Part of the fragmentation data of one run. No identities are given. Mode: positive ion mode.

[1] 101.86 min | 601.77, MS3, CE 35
265.1838:100 / 319.1245:51 / 273.0226:27 / 263.1980:24 / 321.2549:17 / 528.6196:12 / 245.3923:12 / 320.5623:10 / 206.7163:9 / 266.3386:8

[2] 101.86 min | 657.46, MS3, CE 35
598.3373:100 / 236.1784:32 / 474.5595:29 / 364.7090:24 / 250.4706:21 / 639.6951:19 / 613.5063:15 / 257.6142:12 / 375.5782:11

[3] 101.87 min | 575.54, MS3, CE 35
263.3028:100 / 239.0817:66 / 319.4600:59 / 501.5023:34 / 245.2771:31 / 313.3872:11 / 189.2922:10 / 301.1415:9 / 177.0446:9 / 175.1532:9

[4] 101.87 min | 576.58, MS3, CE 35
263.3309:100 / 319.4279:84 / 501.4377:55 / 239.1411:50 / 245.2816:25 / 175.1515:16 / 265.3036:15 / 249.2761:15 / 297.2488:14 / 313.3438:14

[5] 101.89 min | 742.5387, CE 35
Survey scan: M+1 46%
601.5196:100

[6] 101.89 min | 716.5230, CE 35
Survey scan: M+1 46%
575.5370:100

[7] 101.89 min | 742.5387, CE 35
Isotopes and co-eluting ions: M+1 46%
602.6595:100 / 601.9116:35

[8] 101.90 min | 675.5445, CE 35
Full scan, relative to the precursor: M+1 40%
657.5484:100 / 598.4775:11 / 336.3362:9 / 447.3724:9 / 587.3802:8 / 337.4013:7 / 418.7943:7 / 534.6636:7 / 419.4761:6 / 482.3255:4

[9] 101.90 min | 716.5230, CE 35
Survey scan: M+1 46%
575.5206:100 / 576.4839:8

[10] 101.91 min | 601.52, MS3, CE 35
265.3538:100 / 319.2927:60 / 263.2127:37 / 527.5766:35 / 247.2910:24 / 321.4067:22 / 245.3244:16 / 249.2839:13 / 283.1796:13 / 509.4615:11

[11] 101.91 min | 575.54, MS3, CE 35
319.3375:100 / 263.2631:98 / 239.2826:40 / 501.4334:32 / 245.2413:25 / 301.5271:21 / 249.3144:18 / 282.6639:13 / 235.1043:12 / 175.0953:12

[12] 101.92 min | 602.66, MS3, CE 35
319.7694:100 / 528.7081:87 / 265.4658:79 / 263.2290:75 / 245.4116:68 / 320.4647:67 / 481.2398:48 / 528.0612:43 / 508.4942:37 / 266.3113:35

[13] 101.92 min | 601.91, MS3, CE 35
265.2997:100 / 264.2915:93 / 319.2474:70 / 266.2908:50 / 263.3781:48 / 245.2653:37 / 301.3430:35 / 528.5394:33 / 246.3322:32 / 279.3190:26

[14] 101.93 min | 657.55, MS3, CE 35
598.4001:100 / 474.4909:27 / 236.1805:9 / 559.8416:6 / 501.4651:5

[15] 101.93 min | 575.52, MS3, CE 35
263.1924:100 / 319.2529:75 / 239.0858:73 / 501.6135:55 / 301.5225:30 / 519.3083:29 / 245.2720:17 / 313.2751:16 / 175.1599:11 / 257.3400:11

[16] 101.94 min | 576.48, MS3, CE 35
263.1771:100 / 239.1525:51 / 245.1886:38 / 483.3948:36 / 418.4938:35 / 248.0731:32 / 163.1665:28 / 249.4836:26 / 191.7460:25 / 297.5029:23

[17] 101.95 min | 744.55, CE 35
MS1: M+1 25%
603.5770:100 / 602.7560:28 / 727.0864:26 / 601.7077:16 / 447.0153:9 / 699.3321:5 / 265.0499:5 / 627.7615:5 / 309.0925:5 / 646.6922:4

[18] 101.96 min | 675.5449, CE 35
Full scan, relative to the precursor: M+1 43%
657.4937:100 / 658.5204:49 / 587.5332:17 / 419.4675:10 / 588.6266:6 / 599.5067:6 / 631.4401:3 / 349.3051:3

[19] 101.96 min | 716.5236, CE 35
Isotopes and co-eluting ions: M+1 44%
576.5766:100 / 577.5389:60 / 575.6570:14 / 700.9146:3

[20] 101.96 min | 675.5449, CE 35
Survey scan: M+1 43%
659.6085:100 / 658.6444:96 / 589.5272:94 / 449.5142:24 / 561.4364:16 / 421.3048:16 / 621.4468:15 / 533.5082:14 / 487.4229:13 / 549.2100:12

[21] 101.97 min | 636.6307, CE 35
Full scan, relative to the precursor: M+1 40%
505.2680:100 / 618.6566:40 / 463.3118:4 / 619.6982:3

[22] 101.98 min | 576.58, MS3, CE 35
302.5782:100 / 264.3052:59 / 320.4315:45 / 319.3047:43 / 301.3566:32 / 176.8945:31 / 204.6096:30 / 263.1898:25 / 167.0013:22 / 380.4809:20

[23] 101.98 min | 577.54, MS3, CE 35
238.3972:100 / 245.2186:92 / 320.2460:75 / 264.2088:73 / 239.1808:69 / 321.4248:48 / 240.1788:47 / 263.1995:39 / 277.7320:29 / 501.5527:27

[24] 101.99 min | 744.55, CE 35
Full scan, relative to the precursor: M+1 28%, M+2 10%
603.6804:100 / 602.5948:25 / 727.1398:25 / 601.5684:9 / 612.6278:5 / 681.8901:4 / 683.2850:3

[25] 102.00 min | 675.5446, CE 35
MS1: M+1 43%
657.5024:100 / 658.4737:30 / 587.5872:14 / 559.6314:10 / 659.4869:7 / 293.2770:5 / 598.4239:4 / 529.6089:4 / 565.0922:4 / 588.6453:4

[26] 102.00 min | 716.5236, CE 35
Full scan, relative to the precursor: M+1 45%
576.5853:100 / 577.5825:38 / 575.6650:14

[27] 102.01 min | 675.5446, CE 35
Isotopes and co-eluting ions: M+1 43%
659.5535:100 / 658.4568:97 / 589.1458:65 / 589.8129:46 / 449.4207:26 / 421.3875:23 / 615.4831:19 / 283.1696:16 / 505.7139:14 / 533.8423:12

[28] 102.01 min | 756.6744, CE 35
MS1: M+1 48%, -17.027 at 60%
584.5223:100 / 645.3225:98 / 475.1917:72 / 725.4694:70 / 615.7196:70 / 601.6057:66 / 654.9135:55 / 398.2283:54 / 698.2524:44 / 707.4757:43

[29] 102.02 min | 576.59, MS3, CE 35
263.3555:100 / 264.2485:46 / 319.6717:44 / 502.7902:33 / 245.2474:20 / 240.4130:17 / 218.2545:16 / 246.3607:14 / 484.9653:13 / 320.5407:12

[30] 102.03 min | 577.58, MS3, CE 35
320.4887:100 / 265.4216:65 / 361.3978:61 / 503.7313:47 / 163.9827:41 / 285.3918:37 / 237.3215:36 / 215.1363:30 / 267.4340:27 / 239.2524:24

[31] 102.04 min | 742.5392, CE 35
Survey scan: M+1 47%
603.6551:100 / 602.7731:31 / 727.3552:10 / 601.9681:7 / 408.3193:5 / 655.8770:4 / 580.7068:3 / 315.3247:3

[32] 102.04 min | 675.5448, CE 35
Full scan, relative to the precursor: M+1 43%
657.4461:100 / 658.6279:32 / 598.4167:14 / 587.6464:13 / 601.4172:9 / 538.3627:8 / 659.4837:8 / 419.3457:7 / 609.4824:6 / 435.1988:5

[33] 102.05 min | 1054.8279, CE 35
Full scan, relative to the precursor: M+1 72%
601.6015:100

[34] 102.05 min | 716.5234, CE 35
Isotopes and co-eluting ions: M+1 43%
576.5590:100 / 577.6362:57 / 575.9501:30

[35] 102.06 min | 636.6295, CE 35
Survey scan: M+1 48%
618.6124:100 / 505.4706:49 / 619.5247:17 / 573.4114:9 / 419.5017:8 / 519.6003:6 / 587.5009:5 / 617.8447:5 / 562.4852:4 / 464.4479:4

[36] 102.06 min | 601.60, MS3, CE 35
265.3619:100 / 319.2111:100 / 177.1654:30 / 279.3924:23 / 527.8023:9 / 213.3064:9 / 247.1986:6 / 237.3159:6 / 591.8509:6 / 189.1200:5

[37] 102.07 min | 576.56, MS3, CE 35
263.2601:100 / 245.6669:72 / 502.4758:60 / 319.3849:47 / 193.1147:46 / 238.8415:45 / 264.3774:34 / 335.5511:23 / 336.5013:23 / 274.1779:23

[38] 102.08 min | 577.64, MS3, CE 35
320.9507:100 / 241.2419:86 / 201.4676:85 / 363.2881:82 / 405.3448:81 / 319.2162:79 / 264.6632:76 / 266.3059:64 / 239.1120:55 / 291.9518:44

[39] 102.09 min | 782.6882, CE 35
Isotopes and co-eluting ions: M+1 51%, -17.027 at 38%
693.1415:100 / 474.8174:78 / 764.3618:77 / 653.9149:64 / 708.7479:60 / 327.3715:56 / 728.5194:56 / 579.4993:54 / 533.1188:54 / 734.5544:54

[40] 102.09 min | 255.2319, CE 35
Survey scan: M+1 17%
237.2016:100 / 219.1838:21 / 171.0387:7 / 199.0520:7 / 185.0613:7 / 157.0251:4 / 143.0535:3

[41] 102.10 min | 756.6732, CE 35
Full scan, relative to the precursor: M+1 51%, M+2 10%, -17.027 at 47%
738.4138:100 / 615.6236:51 / 713.2528:41 / 594.6765:37 / 472.4761:37 / 580.4540:36 / 729.8956:31 / 595.5429:27 / 665.3504:25 / 669.0358:25

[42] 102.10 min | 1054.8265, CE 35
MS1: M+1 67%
601.5115:100

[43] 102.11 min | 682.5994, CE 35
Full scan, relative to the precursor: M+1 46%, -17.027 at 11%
383.4348:100 / 549.5422:49 / 437.4210:43 / 493.5113:41 / 521.5832:30 / 665.4188:21 / 465.4468:19 / 409.4044:14 / 439.4576:14 / 411.4048:13

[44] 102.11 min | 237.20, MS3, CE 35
219.1697:100 / 163.1492:7 / 149.1263:6 / 135.0180:5 / 137.0718:4 / 123.0226:4

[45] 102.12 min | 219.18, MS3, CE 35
163.1290:100 / 149.0437:99 / 135.0774:80 / 177.1645:72 / 121.0767:44 / 137.0556:29 / 123.0134:25 / 94.9779:24 / 108.9387:14 / 191.1416:9

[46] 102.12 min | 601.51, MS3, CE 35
247.2721:100 / 263.0400:94 / 265.3033:59 / 319.2761:58 / 189.1514:38 / 337.4261:34 / 237.2359:25 / 245.4162:10 / 509.6964:8 / 527.2261:7

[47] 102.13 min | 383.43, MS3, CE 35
211.0960:100 / 183.0374:76 / 136.9869:67 / 155.2488:27 / 127.2759:16

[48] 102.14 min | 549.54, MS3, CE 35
265.2434:100 / 211.1456:69 / 247.2614:52 / 285.1348:45 / 495.2245:32 / 283.5258:25 / 240.8156:21 / 239.1357:18 / 493.6118:12

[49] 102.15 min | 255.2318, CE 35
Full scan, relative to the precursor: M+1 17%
237.1418:100 / 171.0789:7 / 185.1016:7 / 199.0485:6 / 157.0054:5

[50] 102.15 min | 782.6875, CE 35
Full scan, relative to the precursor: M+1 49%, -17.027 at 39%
641.6224:100 / 764.7275:99 / 723.0031:91 / 599.5439:78 / 471.2181:75 / 331.2776:69 / 446.5240:66 / 561.5101:66 / 697.3979:64 / 723.8152:47

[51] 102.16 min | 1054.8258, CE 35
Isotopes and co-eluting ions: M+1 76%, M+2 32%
601.5876:100 / 737.3569:4

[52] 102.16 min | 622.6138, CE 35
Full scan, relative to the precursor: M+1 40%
604.5030:100 / 591.3788:5 / 437.4908:4 / 605.4700:4 / 477.3666:3 / 586.6019:3

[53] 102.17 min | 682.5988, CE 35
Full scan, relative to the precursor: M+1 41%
383.3795:100 / 549.5323:53 / 437.3126:40 / 493.4639:40 / 521.4391:32 / 465.4994:28 / 665.5097:25 / 411.4067:14 / 439.4951:13 / 409.4508:11

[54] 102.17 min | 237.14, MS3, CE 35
219.1917:100 / 163.1487:8 / 149.1438:6 / 136.9784:5 / 135.1599:5 / 122.9680:5 / 108.9577:3

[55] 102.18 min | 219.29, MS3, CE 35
163.0982:100 / 149.1276:98 / 177.1999:52 / 135.0452:50 / 121.0873:34 / 137.0861:27 / 123.0705:16 / 95.0103:14 / 108.9671:14 / 191.1792:11

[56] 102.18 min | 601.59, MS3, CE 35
265.2567:100 / 319.2308:98 / 527.5553:59 / 263.3538:45 / 303.5027:35 / 190.9805:33 / 509.7360:29 / 189.2846:24 / 545.5096:22 / 249.0616:17

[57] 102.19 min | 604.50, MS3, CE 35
264.3589:100 / 586.6333:71 / 354.6176:14 / 340.6437:13 / 236.2122:11 / 282.2139:7 / 250.2539:7 / 214.4308:6 / 574.4628:6 / 351.4208:5

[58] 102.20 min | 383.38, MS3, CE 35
154.9985:100 / 182.9393:77 / 211.0370:66 / 127.0033:17 / 123.1820:10 / 229.4025:6

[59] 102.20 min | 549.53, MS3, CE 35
199.1996:100 / 265.3047:100 / 211.2176:47 / 247.2146:32 / 319.4033:25 / 321.5400:15

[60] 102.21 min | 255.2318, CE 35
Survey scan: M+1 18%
237.1851:100 / 219.1716:24 / 171.0988:7 / 185.0973:7 / 199.0783:5 / 157.0275:4 / 143.0599:3

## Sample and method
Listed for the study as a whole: food metagenome, blank sample
Instrument: LTQ-FT (Thermo Fisher Scientific)
This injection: food: Cheeses (processed); organism: food metagenome
Data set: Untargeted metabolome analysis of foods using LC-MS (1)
